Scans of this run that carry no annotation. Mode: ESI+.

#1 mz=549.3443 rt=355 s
300.1839, 1.000 | 299.1758, 0.498 | 549.3441, 0.322 | 301.1865, 0.201 | 425.2660, 0.172 | 424.2585, 0.111 | 426.2704, 0.064

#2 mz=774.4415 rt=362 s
774.4409, 1.000 | 357.1798, 0.597 | 649.3597, 0.515 | 650.3625, 0.276 | 482.2628, 0.168 | 180.1029, 0.143 | 358.1834, 0.108 | 345.1757, 0.099 | 470.2607, 0.072 | 490.3517, 0.066

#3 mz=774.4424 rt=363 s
774.4426, 1.000 | 649.3545, 0.567 | 357.1803, 0.548 | 650.3620, 0.339 | 180.1009, 0.227 | 468.1654, 0.216 | 482.2613, 0.193 | 358.1864, 0.137 | 490.3474, 0.098 | 483.2668, 0.093

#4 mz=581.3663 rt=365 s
424.2571, 1.000 | 549.3411, 0.738 | 300.1804, 0.521 | 299.1742, 0.300 | 180.1014, 0.263 | 425.2625, 0.242 | 550.3396, 0.232 | 422.2383, 0.147 | 257.1609, 0.144 | 519.1077, 0.132

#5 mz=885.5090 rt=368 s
885.5102, 1.000 | 883.4894, 0.173 | 760.4241, 0.163 | 343.1631, 0.106 | 761.4263, 0.097 | 468.2462, 0.079 | 591.3121, 0.066 | 593.3284, 0.036 | 344.1655, 0.034 | 180.1026, 0.030

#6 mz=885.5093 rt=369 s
885.5100, 1.000 | 760.4262, 0.176 | 343.1647, 0.128 | 883.4933, 0.109 | 468.2463, 0.079 | 761.4295, 0.069 | 591.3145, 0.041 | 635.3410, 0.039 | 593.3310, 0.034 | 469.2508, 0.027

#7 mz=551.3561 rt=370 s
300.1820, 1.000 | 426.2738, 0.880 | 301.1877, 0.665 | 551.3578, 0.595 | 299.1745, 0.442 | 427.2749, 0.324 | 549.3436, 0.317 | 425.2638, 0.219 | 180.1001, 0.169 | 424.2583, 0.146

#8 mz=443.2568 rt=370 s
343.1641, 1.000 | 126.0906, 0.296 | 344.1672, 0.271 | 180.1010, 0.247 | 168.0988, 0.113 | 150.0927, 0.095 | 152.0704, 0.087 | 345.1737, 0.077 | 181.1014, 0.076 | 270.0854, 0.075

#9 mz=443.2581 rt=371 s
343.1632, 1.000 | 126.0912, 0.348 | 344.1655, 0.214 | 180.1017, 0.189 | 168.1000, 0.115 | 152.0701, 0.107 | 150.0909, 0.084 | 298.1288, 0.073 | 325.1544, 0.061 | 301.1528, 0.058

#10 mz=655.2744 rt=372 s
655.2745, 1.000 | 180.1023, 0.071 | 309.1795, 0.049 | 596.2574, 0.048 | 273.1577, 0.032 | 126.0931, 0.031 | 482.2250, 0.030 | 291.1712, 0.024 | 166.0869, 0.022 | 168.0976, 0.021

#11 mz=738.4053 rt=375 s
180.1017, 1.000 | 434.2269, 0.280 | 181.1056, 0.112 | 305.1845, 0.105 | 435.2306, 0.089 | 309.1436, 0.043

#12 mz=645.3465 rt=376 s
180.1014, 1.000 | 303.1682, 0.113 | 181.1056, 0.104 | 305.1843, 0.102 | 435.2112, 0.073 | 310.1253, 0.073 | 500.2327, 0.072 | 210.1120, 0.070 | 275.1769, 0.068 | 126.0919, 0.050

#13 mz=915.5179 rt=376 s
883.4923, 1.000 | 915.5193, 0.795 | 884.4948, 0.326 | 758.4128, 0.254 | 180.1010, 0.239 | 759.4066, 0.203 | 498.2569, 0.158 | 595.3406, 0.158 | 468.2510, 0.131 | 634.3400, 0.129

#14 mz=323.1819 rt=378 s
323.1808, 1.000 | 196.1354, 0.108 | 180.1019, 0.101 | 119.0842, 0.072 | 105.0701, 0.066 | 108.0806, 0.063 | 262.1353, 0.060 | 161.1365, 0.058 | 303.0812, 0.051 | 243.0483, 0.048

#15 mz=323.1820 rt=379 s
323.1815, 1.000 | 180.0975, 0.221 | 136.1122, 0.198 | 133.1027, 0.117 | 136.0767, 0.112 | 147.1148, 0.111 | 119.0889, 0.108 | 167.0881, 0.105 | 196.1286, 0.102 | 120.0784, 0.099

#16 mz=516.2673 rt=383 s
345.1425, 1.000 | 359.1576, 0.800 | 484.2409, 0.740 | 152.1065, 0.309 | 346.1460, 0.282 | 485.2451, 0.235 | 469.2167, 0.176 | 360.1604, 0.168 | 347.1567, 0.152 | 180.1027, 0.128

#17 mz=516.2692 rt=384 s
345.1438, 1.000 | 484.2405, 0.688 | 359.1585, 0.593 | 346.1481, 0.285 | 485.2472, 0.240 | 152.1069, 0.167 | 360.1635, 0.157 | 347.1568, 0.113 | 301.1570, 0.108 | 180.1013, 0.107

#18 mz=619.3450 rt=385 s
540.0051, 1.000 | 477.9877, 0.507 | 452.2502, 0.365 | 558.0178, 0.331 | 475.9924, 0.225 | 455.9861, 0.213 | 393.9709, 0.199 | 619.3417, 0.150 | 415.9726, 0.147 | 180.1013, 0.146

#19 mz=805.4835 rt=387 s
513.3057, 1.000 | 180.1017, 0.944 | 305.1851, 0.514 | 514.3084, 0.346 | 209.1281, 0.343 | 388.2222, 0.328 | 148.1116, 0.273 | 501.3052, 0.175 | 617.3257, 0.149 | 181.1044, 0.142

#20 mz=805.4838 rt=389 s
180.1017, 1.000 | 513.3049, 0.791 | 305.1846, 0.397 | 209.1277, 0.319 | 514.3089, 0.268 | 388.2201, 0.244 | 148.1125, 0.215 | 501.3043, 0.151 | 181.1045, 0.112 | 617.3229, 0.105

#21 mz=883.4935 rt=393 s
883.4918, 1.000 | 881.4813, 0.339 | 593.3341, 0.239 | 758.4068, 0.236 | 466.2307, 0.224 | 468.2464, 0.207 | 760.4214, 0.174 | 759.4194, 0.168 | 343.1641, 0.150 | 591.3135, 0.146

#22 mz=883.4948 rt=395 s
883.4943, 1.000 | 593.3336, 0.292 | 881.4771, 0.290 | 466.2310, 0.286 | 468.2477, 0.194 | 343.1638, 0.165 | 758.4095, 0.163 | 180.1021, 0.142 | 760.4250, 0.141 | 490.3479, 0.132

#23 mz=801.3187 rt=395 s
801.3171, 1.000 | 490.3498, 0.756 | 180.1018, 0.670 | 658.2231, 0.507 | 617.3247, 0.473 | 783.3081, 0.451 | 784.3124, 0.383 | 303.1667, 0.368 | 168.1002, 0.360 | 430.3306, 0.354

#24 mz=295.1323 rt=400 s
121.0649, 1.000 | 107.0497, 0.967 | 149.0597, 0.332 | 147.0807, 0.248 | 122.0678, 0.182 | 103.0558, 0.168 | 108.0797, 0.166 | 148.0791, 0.158 | 173.0585, 0.134 | 133.0623, 0.125

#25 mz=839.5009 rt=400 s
839.5032, 1.000 | 715.4203, 0.186 | 589.3395, 0.128 | 527.2729, 0.127 | 716.4339, 0.118 | 590.3349, 0.107 | 595.3495, 0.107 | 420.2024, 0.093 | 545.2839, 0.086 | 490.3524, 0.076

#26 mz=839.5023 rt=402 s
839.5041, 1.000 | 715.4295, 0.179 | 180.1027, 0.136 | 590.3406, 0.115 | 595.3484, 0.097 | 716.4320, 0.092 | 589.3337, 0.088 | 420.2084, 0.087 | 546.2841, 0.078 | 545.2821, 0.076

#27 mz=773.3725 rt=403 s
483.2179, 1.000 | 358.1259, 0.801 | 648.2888, 0.737 | 314.1371, 0.722 | 439.2250, 0.580 | 180.1017, 0.566 | 773.3700, 0.549 | 484.2194, 0.457 | 359.1282, 0.441 | 206.0795, 0.434

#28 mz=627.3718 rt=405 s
210.1115, 1.000 | 192.1012, 0.688 | 335.1940, 0.415 | 593.3337, 0.176 | 180.1033, 0.174 | 211.1152, 0.140 | 193.1050, 0.136 | 468.2472, 0.126 | 336.1957, 0.108 | 624.0366, 0.092

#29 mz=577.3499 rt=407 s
577.3540, 1.000 | 505.3361, 0.319 | 180.1008, 0.292 | 506.3315, 0.174 | 575.3099, 0.157 | 575.3741, 0.134 | 575.2505, 0.111 | 337.1619, 0.101 | 168.1028, 0.094 | 354.1575, 0.093

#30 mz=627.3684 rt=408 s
210.1113, 1.000 | 192.1003, 0.530 | 506.1775, 0.295 | 335.1943, 0.252 | 468.2461, 0.198 | 180.1005, 0.172 | 624.0337, 0.162 | 211.1162, 0.160 | 344.1747, 0.138 | 593.3310, 0.122

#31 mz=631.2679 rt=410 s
506.1796, 1.000 | 462.1976, 0.529 | 488.1669, 0.442 | 507.1824, 0.402 | 285.1584, 0.325 | 311.1393, 0.245 | 463.2036, 0.214 | 297.1219, 0.205 | 368.1095, 0.200 | 631.2657, 0.192

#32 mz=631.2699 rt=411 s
506.1778, 1.000 | 462.2017, 0.933 | 488.1696, 0.460 | 285.1574, 0.305 | 180.1013, 0.289 | 507.1855, 0.286 | 463.2039, 0.247 | 286.1606, 0.221 | 311.1377, 0.212 | 279.1113, 0.196

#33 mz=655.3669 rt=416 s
238.1062, 1.000 | 239.1093, 0.168 | 653.2551, 0.135 | 180.1006, 0.120 | 206.0806, 0.082 | 162.0922, 0.057 | 236.1232, 0.055 | 181.1059, 0.045

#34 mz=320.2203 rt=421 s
320.2192, 1.000 | 123.0439, 0.401 | 194.1132, 0.179 | 199.1044, 0.161 | 134.0925, 0.150 | 180.1000, 0.112 | 150.0924, 0.103 | 165.0533, 0.103 | 210.1855, 0.096 | 146.1029, 0.090

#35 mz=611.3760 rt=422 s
194.1172, 1.000 | 319.1994, 0.268 | 195.1198, 0.132 | 180.1015, 0.077 | 320.2018, 0.062 | 126.0908, 0.050 | 468.2529, 0.043

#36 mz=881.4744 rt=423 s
464.2141, 1.000 | 589.3007, 0.793 | 881.4800, 0.777 | 465.2183, 0.473 | 590.3080, 0.424 | 180.1021, 0.388 | 424.2518, 0.217 | 194.1186, 0.202 | 466.2262, 0.202 | 591.3141, 0.165

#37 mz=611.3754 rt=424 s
194.1168, 1.000 | 319.1992, 0.246 | 180.1000, 0.160 | 195.1214, 0.133 | 320.2039, 0.055 | 468.2504, 0.051 | 367.1521, 0.045 | 126.0913, 0.041 | 593.3318, 0.040

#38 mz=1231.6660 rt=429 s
635.3109, 1.000 | 1231.6664, 0.606 | 510.2257, 0.474 | 636.3145, 0.360 | 456.2148, 0.134 | 637.3151, 0.108 | 349.1430, 0.099 | 511.2272, 0.092 | 457.2201, 0.063 | 619.3445, 0.059

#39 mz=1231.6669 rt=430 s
635.3089, 1.000 | 1231.6700, 0.578 | 510.2238, 0.411 | 636.3119, 0.316 | 456.2156, 0.179 | 511.2282, 0.155 | 180.1010, 0.153 | 349.1432, 0.120 | 595.3417, 0.103 | 305.1861, 0.082

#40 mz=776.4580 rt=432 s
180.1014, 1.000 | 484.2788, 0.964 | 485.2814, 0.319 | 359.1947, 0.263 | 181.1053, 0.132 | 286.1426, 0.102 | 305.1848, 0.099 | 360.1964, 0.074 | 486.2852, 0.073 | 303.1714, 0.070

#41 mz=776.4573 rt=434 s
484.2787, 1.000 | 180.1017, 0.951 | 485.2823, 0.293 | 359.1948, 0.242 | 181.1057, 0.147 | 305.1848, 0.133 | 360.1980, 0.079 | 486.2825, 0.057 | 286.1428, 0.057 | 303.1692, 0.054

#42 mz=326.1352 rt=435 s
188.1639, 1.000 | 135.1163, 0.914 | 293.2112, 0.894 | 180.1013, 0.807 | 167.0883, 0.780 | 153.0924, 0.713 | 221.1384, 0.700 | 268.1258, 0.660 | 121.1006, 0.646 | 170.1551, 0.626

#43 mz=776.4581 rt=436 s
484.2784, 1.000 | 180.1019, 0.960 | 485.2820, 0.321 | 359.1954, 0.316 | 181.1041, 0.147 | 305.1852, 0.121 | 303.1689, 0.104 | 360.1973, 0.074 | 286.1420, 0.064 | 486.2863, 0.054

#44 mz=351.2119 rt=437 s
308.1223, 1.000 | 351.2124, 0.463 | 309.1248, 0.289 | 310.1386, 0.238 | 201.0544, 0.227 | 195.0694, 0.187 | 180.0970, 0.178 | 107.0845, 0.176 | 149.0962, 0.153 | 218.0841, 0.146

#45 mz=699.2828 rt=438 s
699.2819, 1.000 | 308.1254, 0.993 | 413.2654, 0.630 | 415.2793, 0.593 | 309.1239, 0.318 | 562.2544, 0.255 | 416.2853, 0.249 | 563.2613, 0.235 | 411.2493, 0.216 | 412.2514, 0.210

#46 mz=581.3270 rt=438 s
581.3276, 1.000 | 563.3106, 0.141 | 523.3185, 0.086 | 180.0993, 0.083 | 579.3311, 0.078 | 422.2046, 0.064 | 286.1421, 0.059 | 293.1759, 0.050 | 298.1379, 0.046 | 153.0927, 0.045

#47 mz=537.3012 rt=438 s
537.2999, 1.000 | 519.2947, 0.189 | 535.3871, 0.154 | 535.2896, 0.128 | 180.1008, 0.102 | 479.2848, 0.096 | 181.1048, 0.071 | 412.1783, 0.060 | 413.1707, 0.059 | 336.2586, 0.056

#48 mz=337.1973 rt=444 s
180.1014, 1.000 | 337.1978, 0.600 | 206.0449, 0.368 | 224.0613, 0.322 | 179.0706, 0.240 | 145.1014, 0.196 | 159.1200, 0.174 | 242.0686, 0.169 | 317.1660, 0.160 | 335.2750, 0.147

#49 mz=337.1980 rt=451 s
337.1977, 1.000 | 180.1018, 0.317 | 206.0473, 0.270 | 109.1004, 0.211 | 331.1340, 0.180 | 283.0659, 0.179 | 319.2375, 0.152 | 275.1413, 0.130 | 283.1124, 0.126 | 233.1026, 0.125

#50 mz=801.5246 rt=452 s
413.2643, 1.000 | 411.2498, 0.995 | 412.2533, 0.252 | 414.2679, 0.203

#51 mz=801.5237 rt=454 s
413.2645, 1.000 | 411.2493, 0.662 | 412.2520, 0.227 | 414.2678, 0.208 | 391.2837, 0.042

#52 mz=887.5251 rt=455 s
430.2685, 1.000 | 180.1015, 0.681 | 595.3473, 0.677 | 470.2618, 0.624 | 305.1840, 0.552 | 431.2712, 0.429 | 596.3483, 0.277 | 303.1688, 0.241 | 471.2653, 0.231 | 181.1060, 0.135

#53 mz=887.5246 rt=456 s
430.2686, 1.000 | 180.1015, 0.695 | 595.3468, 0.677 | 470.2632, 0.563 | 305.1833, 0.489 | 596.3516, 0.340 | 303.1674, 0.276 | 471.2641, 0.217 | 431.2705, 0.212 | 168.1005, 0.099

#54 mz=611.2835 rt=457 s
611.2828, 1.000 | 552.2737, 0.047 | 609.3926, 0.039 | 553.2708, 0.029 | 609.3263, 0.021 | 538.2685, 0.019 | 147.1141, 0.018 | 180.1012, 0.017 | 180.0518, 0.017 | 445.2383, 0.016

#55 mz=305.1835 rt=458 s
246.1245, 1.000 | 276.1332, 0.929 | 216.1144, 0.794 | 237.1192, 0.487 | 209.1049, 0.371 | 235.1181, 0.368 | 223.1200, 0.312 | 201.0948, 0.221 | 253.1306, 0.206 | 228.1117, 0.204

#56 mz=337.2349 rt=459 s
337.2323, 1.000 | 335.2332, 0.429 | 180.1020, 0.425 | 280.2594, 0.299 | 119.0849, 0.214 | 175.1449, 0.192 | 157.0959, 0.184 | 120.0793, 0.182 | 105.0693, 0.181 | 259.1731, 0.179

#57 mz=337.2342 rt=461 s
337.2339, 1.000 | 335.2465, 0.199 | 206.0457, 0.173 | 335.2181, 0.137 | 331.1307, 0.120 | 136.0754, 0.097 | 263.0464, 0.088 | 103.0541, 0.087 | 321.1231, 0.079 | 224.0565, 0.078

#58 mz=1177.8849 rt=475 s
357.2802, 1.000 | 358.2822, 0.478 | 375.2889, 0.272 | 785.5923, 0.238 | 786.5943, 0.117 | 339.2675, 0.092 | 376.2919, 0.067 | 359.2838, 0.050

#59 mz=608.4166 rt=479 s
357.2770, 1.000 | 449.2546, 0.452 | 431.2469, 0.440 | 429.2260, 0.231 | 358.2801, 0.223 | 447.2390, 0.202 | 432.2491, 0.191 | 450.2611, 0.138 | 247.1693, 0.107 | 413.2336, 0.094

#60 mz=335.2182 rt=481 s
335.2188, 1.000 | 121.1043, 0.110 | 117.0757, 0.106 | 107.0849, 0.097 | 149.0935, 0.089 | 245.1158, 0.082 | 287.2111, 0.079 | 265.1452, 0.078 | 317.2372, 0.078 | 206.0431, 0.077

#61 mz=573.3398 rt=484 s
202.0824, 1.000 | 327.1691, 0.577 | 315.1671, 0.573 | 573.3409, 0.399 | 316.1667, 0.230 | 571.3598, 0.228 | 146.0591, 0.211 | 148.0721, 0.187 | 180.1033, 0.136 | 449.2609, 0.131

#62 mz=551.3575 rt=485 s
180.1018, 1.000 | 136.1123, 0.220 | 181.1039, 0.115 | 259.1803, 0.097 | 300.1802, 0.050 | 426.2686, 0.044 | 305.1813, 0.041 | 306.1930, 0.041

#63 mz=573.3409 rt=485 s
315.1656, 1.000 | 202.0827, 0.771 | 327.1652, 0.531 | 162.1126, 0.394 | 148.0736, 0.260 | 203.0841, 0.175 | 571.3438, 0.155 | 316.1667, 0.150 | 573.3417, 0.135 | 449.2552, 0.116

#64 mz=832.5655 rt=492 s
299.2567, 1.000 | 440.2751, 0.858 | 422.2603, 0.280 | 300.2597, 0.223 | 441.2778, 0.219 | 268.2628, 0.118 | 437.1880, 0.102 | 358.2761, 0.097 | 155.0081, 0.096 | 379.2265, 0.076

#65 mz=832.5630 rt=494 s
440.2744, 1.000 | 299.2563, 0.989 | 422.2640, 0.317 | 441.2775, 0.275 | 300.2596, 0.185 | 379.2217, 0.164 | 423.2691, 0.086 | 268.2632, 0.079 | 216.0613, 0.064 | 442.2828, 0.048

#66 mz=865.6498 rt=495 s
357.2766, 1.000 | 455.3498, 0.717 | 191.1785, 0.483 | 358.2808, 0.240 | 456.3520, 0.219 | 219.1747, 0.188 | 427.3562, 0.167 | 409.3459, 0.162 | 339.2648, 0.138 | 299.2556, 0.121

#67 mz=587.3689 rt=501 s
587.3715, 1.000 | 365.2675, 0.245 | 558.0112, 0.209 | 201.0571, 0.149 | 357.2708, 0.131 | 189.1634, 0.121 | 585.3309, 0.116 | 251.1758, 0.115 | 399.3291, 0.108 | 415.2763, 0.107

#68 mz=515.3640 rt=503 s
515.3652, 1.000 | 513.3508, 0.445 | 139.0491, 0.317 | 495.3407, 0.263 | 449.2639, 0.185 | 512.2415, 0.183 | 121.0367, 0.170 | 513.2275, 0.158 | 251.0134, 0.152 | 103.0379, 0.149

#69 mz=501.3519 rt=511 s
501.3503, 1.000 | 499.3714, 0.344 | 189.1650, 0.126 | 313.2679, 0.109 | 498.3539, 0.102 | 485.3574, 0.095 | 484.3207, 0.081 | 186.0803, 0.074 | 259.1904, 0.074 | 277.1421, 0.073

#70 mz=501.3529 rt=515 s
501.3518, 1.000 | 499.3701, 0.511 | 415.3141, 0.130 | 337.2725, 0.118 | 180.1023, 0.073 | 498.3186, 0.056 | 125.0957, 0.054 | 161.1295, 0.053 | 498.3507, 0.052 | 135.1241, 0.048

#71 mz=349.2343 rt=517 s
349.2330, 1.000 | 179.1487, 0.216 | 189.1619, 0.216 | 191.1444, 0.202 | 331.2603, 0.176 | 149.0923, 0.167 | 332.2160, 0.136 | 165.0836, 0.128 | 161.1276, 0.127 | 193.1327, 0.125

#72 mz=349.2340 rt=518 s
349.2319, 1.000 | 303.2734, 0.428 | 95.0878, 0.264 | 331.2585, 0.256 | 165.0930, 0.246 | 333.2397, 0.203 | 179.0169, 0.155 | 180.0930, 0.153 | 215.1782, 0.151 | 306.2772, 0.145

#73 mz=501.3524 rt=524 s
501.3517, 1.000 | 499.3726, 0.570 | 499.2924, 0.110 | 184.0729, 0.089 | 498.3410, 0.081 | 123.1166, 0.070 | 203.1438, 0.065 | 278.1450, 0.062 | 259.1712, 0.061 | 187.1494, 0.060

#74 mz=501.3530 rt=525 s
501.3521, 1.000 | 499.3728, 0.560 | 499.3146, 0.125 | 469.3589, 0.108 | 337.2690, 0.065 | 203.1396, 0.056 | 498.3653, 0.056 | 219.1378, 0.045 | 185.1308, 0.044 | 95.0885, 0.043

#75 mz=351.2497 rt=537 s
351.2493, 1.000 | 349.2334, 0.117 | 114.0670, 0.099 | 165.0903, 0.079 | 152.9972, 0.078 | 119.0900, 0.077 | 145.1013, 0.077 | 157.0959, 0.076 | 164.0968, 0.076 | 134.9621, 0.074

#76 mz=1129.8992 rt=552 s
359.2953, 1.000 | 360.2973, 0.302 | 341.2833, 0.145 | 323.2714, 0.047 | 342.2859, 0.040

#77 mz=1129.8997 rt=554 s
359.2951, 1.000 | 360.2971, 0.249 | 341.2828, 0.129 | 323.2727, 0.047

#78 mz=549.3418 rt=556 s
257.1639, 1.000 | 258.1667, 0.223 | 180.1027, 0.154 | 547.3546, 0.106 | 261.1444, 0.098 | 297.1683, 0.053

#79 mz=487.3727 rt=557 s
487.3724, 1.000 | 485.3258, 0.104 | 485.3456, 0.090 | 313.2643, 0.069 | 321.2695, 0.050 | 485.7942, 0.042 | 275.1490, 0.037 | 109.1015, 0.036 | 322.2786, 0.034 | 187.0366, 0.031

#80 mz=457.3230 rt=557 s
457.3215, 1.000 | 189.1609, 0.523 | 455.3163, 0.437 | 165.0901, 0.420 | 133.1024, 0.391 | 147.1147, 0.385 | 239.1322, 0.362 | 187.1490, 0.339 | 199.1474, 0.331 | 149.1320, 0.323

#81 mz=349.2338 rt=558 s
349.2342, 1.000 | 332.2951, 0.300 | 257.1465, 0.215 | 187.1051, 0.129 | 347.2493, 0.129 | 239.1289, 0.124 | 275.1525, 0.121 | 147.1182, 0.108 | 133.0999, 0.105 | 148.1182, 0.100

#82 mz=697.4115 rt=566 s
697.4117, 1.000 | 639.4048, 0.028 | 375.2494, 0.022 | 319.2214, 0.017 | 695.4804, 0.012 | 320.2203, 0.012 | 694.4679, 0.011 | 611.3174, 0.010 | 323.2548, 0.010 | 640.3947, 0.009

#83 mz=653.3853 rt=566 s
653.3854, 1.000 | 595.3780, 0.037 | 355.1541, 0.010 | 567.2750, 0.009 | 200.1018, 0.008 | 433.2654, 0.008 | 319.2221, 0.007 | 413.2344, 0.007 | 414.2357, 0.007 | 431.2391, 0.007

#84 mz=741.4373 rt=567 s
741.4354, 1.000 | 738.4986, 0.025 | 683.4424, 0.025 | 279.2343, 0.023 | 357.2840, 0.019 | 684.4361, 0.019 | 739.4931, 0.019 | 375.2501, 0.018 | 319.2186, 0.015 | 161.1299, 0.011

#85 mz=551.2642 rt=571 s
551.2635, 1.000 | 523.2676, 0.388 | 524.2719, 0.161 | 495.2729, 0.130 | 536.2407, 0.084 | 451.2483, 0.072 | 496.2783, 0.051 | 423.2519, 0.048 | 508.2421, 0.048 | 450.2402, 0.035

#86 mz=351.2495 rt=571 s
351.2487, 1.000 | 334.3161, 0.426 | 179.1402, 0.353 | 151.0787, 0.307 | 349.2635, 0.295 | 135.1181, 0.273 | 317.2390, 0.232 | 135.0478, 0.222 | 269.1202, 0.215 | 332.3019, 0.209

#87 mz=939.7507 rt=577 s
639.4866, 1.000 | 640.4889, 0.368 | 357.2307, 0.286 | 339.2201, 0.210 | 641.4912, 0.084 | 375.2414, 0.067 | 340.2237, 0.051 | 358.2337, 0.048

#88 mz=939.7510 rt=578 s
639.4875, 1.000 | 640.4899, 0.325 | 357.2309, 0.248 | 339.2201, 0.196 | 641.4910, 0.077 | 375.2412, 0.064 | 358.2341, 0.050 | 340.2231, 0.042

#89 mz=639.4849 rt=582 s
339.2198, 1.000 | 357.2293, 0.833 | 321.2088, 0.364 | 375.2392, 0.330 | 639.4849, 0.274 | 358.2331, 0.226 | 340.2216, 0.217 | 323.2529, 0.085 | 337.2670, 0.071 | 322.2131, 0.063

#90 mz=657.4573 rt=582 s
355.1915, 1.000 | 337.1805, 0.956 | 339.1808, 0.442 | 359.2552, 0.387 | 299.1132, 0.360 | 338.1816, 0.303 | 356.1932, 0.252 | 271.0828, 0.244 | 357.1901, 0.237 | 185.0106, 0.198

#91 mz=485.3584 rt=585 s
485.3579, 1.000 | 321.2741, 0.204 | 322.2785, 0.088 | 313.2718, 0.030 | 483.3380, 0.024 | 483.2971, 0.018 | 201.1337, 0.017 | 339.2137, 0.015 | 159.0938, 0.014 | 205.0439, 0.013

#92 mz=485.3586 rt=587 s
485.3578, 1.000 | 321.2759, 0.210 | 322.2766, 0.050 | 482.3505, 0.017 | 187.0739, 0.017 | 188.0757, 0.016 | 447.3493, 0.016 | 483.3681, 0.013 | 482.2902, 0.013 | 313.2761, 0.012

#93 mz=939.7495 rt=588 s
639.4847, 1.000 | 637.4695, 0.406 | 640.4883, 0.404 | 357.2302, 0.302 | 339.2200, 0.272 | 638.4714, 0.201 | 355.2138, 0.132 | 337.2024, 0.095 | 641.4872, 0.091 | 373.2253, 0.087

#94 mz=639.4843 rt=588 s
339.2200, 1.000 | 357.2297, 0.786 | 321.2079, 0.423 | 639.4854, 0.325 | 375.2401, 0.282 | 355.2144, 0.240 | 340.2227, 0.198 | 358.2329, 0.182 | 373.2249, 0.169 | 337.2025, 0.164

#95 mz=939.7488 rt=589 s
639.4849, 1.000 | 640.4879, 0.402 | 637.4694, 0.352 | 357.2299, 0.305 | 339.2191, 0.259 | 638.4728, 0.126 | 355.2136, 0.113 | 641.4887, 0.108 | 375.2410, 0.085 | 373.2249, 0.075

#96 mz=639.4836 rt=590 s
339.2187, 1.000 | 357.2304, 0.815 | 321.2092, 0.395 | 639.4832, 0.290 | 375.2403, 0.248 | 358.2337, 0.210 | 355.2128, 0.207 | 340.2224, 0.174 | 373.2253, 0.142 | 337.2014, 0.138

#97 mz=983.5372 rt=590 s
983.5389, 1.000 | 683.4489, 0.061 | 684.4486, 0.033 | 681.4201, 0.029 | 640.4881, 0.022 | 519.3257, 0.021 | 142.0244, 0.020 | 679.5158, 0.019 | 682.4516, 0.019 | 501.3566, 0.017

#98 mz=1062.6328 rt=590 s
1062.6310, 1.000 | 639.4883, 0.019 | 459.2173, 0.017 | 464.1997, 0.013 | 355.2162, 0.013 | 590.3017, 0.012 | 589.3107, 0.012 | 607.3230, 0.012 | 683.8689, 0.012 | 760.5804, 0.012

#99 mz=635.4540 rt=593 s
355.2138, 1.000 | 337.2066, 0.996 | 373.2234, 0.411 | 635.4507, 0.304 | 633.4162, 0.223 | 338.2105, 0.217 | 356.2155, 0.204 | 374.2280, 0.097 | 321.2331, 0.081 | 339.2125, 0.060

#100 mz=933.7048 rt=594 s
635.4568, 1.000 | 636.4587, 0.336 | 355.2158, 0.158 | 337.2048, 0.113 | 637.4611, 0.072 | 373.2253, 0.045

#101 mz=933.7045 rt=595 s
635.4565, 1.000 | 636.4582, 0.305 | 355.2159, 0.160 | 337.2048, 0.136 | 637.4625, 0.084 | 373.2256, 0.055

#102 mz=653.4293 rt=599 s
371.1876, 1.000 | 373.1872, 0.654 | 353.1772, 0.653 | 355.1771, 0.432 | 653.4257, 0.268 | 271.0829, 0.257 | 215.0560, 0.245 | 372.1898, 0.215 | 374.1886, 0.202 | 354.1779, 0.171

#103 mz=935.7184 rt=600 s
635.4539, 1.000 | 636.4567, 0.400 | 637.4669, 0.316 | 355.2150, 0.249 | 337.2036, 0.219 | 638.4717, 0.091 | 373.2259, 0.078 | 343.2205, 0.053 | 356.2178, 0.049 | 338.2072, 0.041

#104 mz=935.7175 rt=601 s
635.4540, 1.000 | 636.4568, 0.371 | 637.4673, 0.359 | 355.2144, 0.268 | 337.2040, 0.185 | 638.4713, 0.109 | 373.2251, 0.080 | 343.2186, 0.048

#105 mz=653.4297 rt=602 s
371.1867, 1.000 | 373.1868, 0.895 | 355.1793, 0.632 | 353.1756, 0.621 | 271.0820, 0.385 | 375.1814, 0.317 | 372.1894, 0.293 | 215.0563, 0.268 | 185.0097, 0.182 | 289.0939, 0.181

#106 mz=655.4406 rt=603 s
373.1867, 1.000 | 371.1860, 0.804 | 355.1789, 0.759 | 215.0567, 0.628 | 271.0830, 0.599 | 337.1784, 0.509 | 375.1826, 0.503 | 653.3879, 0.500 | 299.1148, 0.424 | 353.1761, 0.422

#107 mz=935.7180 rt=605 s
635.4531, 1.000 | 637.4671, 0.625 | 636.4567, 0.365 | 355.2144, 0.266 | 337.2038, 0.265 | 638.4705, 0.178 | 373.2248, 0.127 | 639.4783, 0.093 | 356.2176, 0.061 | 338.2077, 0.040

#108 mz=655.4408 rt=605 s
373.1878, 1.000 | 371.1851, 0.685 | 355.1799, 0.546 | 271.0830, 0.544 | 353.1740, 0.451 | 337.1776, 0.439 | 215.0585, 0.363 | 653.3911, 0.358 | 299.1141, 0.336 | 655.4418, 0.313

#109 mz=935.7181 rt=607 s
635.4546, 1.000 | 637.4673, 0.678 | 636.4562, 0.364 | 355.2141, 0.295 | 337.2042, 0.212 | 638.4714, 0.202 | 639.4821, 0.133 | 373.2244, 0.129 | 338.2085, 0.049 | 356.2173, 0.045

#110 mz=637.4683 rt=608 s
355.2146, 1.000 | 337.2040, 0.752 | 357.2289, 0.668 | 339.2185, 0.512 | 373.2252, 0.396 | 356.2160, 0.262 | 637.4668, 0.228 | 375.2376, 0.194 | 321.2372, 0.185 | 635.4501, 0.161

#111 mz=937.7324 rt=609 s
637.4679, 1.000 | 635.4538, 0.854 | 639.4814, 0.450 | 355.2151, 0.434 | 638.4716, 0.406 | 636.4556, 0.368 | 337.2034, 0.313 | 343.2209, 0.192 | 373.2238, 0.153 | 357.2284, 0.129

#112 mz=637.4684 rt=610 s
355.2143, 1.000 | 337.2034, 0.717 | 339.2190, 0.563 | 357.2290, 0.482 | 373.2245, 0.295 | 637.4687, 0.216 | 356.2178, 0.166 | 321.2110, 0.157 | 338.2075, 0.156 | 635.4507, 0.139

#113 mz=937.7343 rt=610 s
637.4686, 1.000 | 635.4536, 0.814 | 355.2145, 0.443 | 639.4822, 0.404 | 636.4562, 0.378 | 638.4716, 0.367 | 337.2045, 0.365 | 343.2199, 0.169 | 373.2260, 0.158 | 640.4871, 0.130

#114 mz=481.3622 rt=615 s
481.3608, 1.000 | 165.0917, 0.188 | 479.3393, 0.188 | 321.2748, 0.140 | 329.2447, 0.136 | 319.2567, 0.105 | 381.2662, 0.102 | 191.1751, 0.101 | 279.2277, 0.101 | 105.0686, 0.100

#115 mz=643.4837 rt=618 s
343.2203, 1.000 | 344.2234, 0.203 | 345.2333, 0.200 | 321.2354, 0.145 | 361.2305, 0.120 | 347.2532, 0.115 | 340.2224, 0.051 | 641.4085, 0.049 | 357.2297, 0.048 | 605.4627, 0.040

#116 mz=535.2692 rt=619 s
535.2684, 1.000 | 509.2877, 0.095 | 476.2553, 0.045 | 463.2833, 0.029 | 437.2646, 0.025 | 533.3760, 0.025 | 510.2893, 0.024 | 507.2704, 0.024 | 303.1848, 0.020 | 520.2412, 0.020

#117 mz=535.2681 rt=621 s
535.2686, 1.000 | 509.2853, 0.065 | 476.2541, 0.048 | 533.3848, 0.031 | 507.2751, 0.030 | 463.2842, 0.027 | 437.2693, 0.016 | 508.2710, 0.015 | 506.2233, 0.014 | 477.2631, 0.014

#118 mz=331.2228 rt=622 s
317.1785, 1.000 | 331.2210, 0.454 | 318.1797, 0.387 | 133.0315, 0.218 | 176.1208, 0.177 | 248.1644, 0.177 | 280.1220, 0.168 | 147.0979, 0.158 | 118.9198, 0.156 | 124.9933, 0.156

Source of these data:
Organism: Homo sapiens
Acquired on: maXis
Sample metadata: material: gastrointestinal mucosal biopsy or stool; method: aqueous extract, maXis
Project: Human dataset
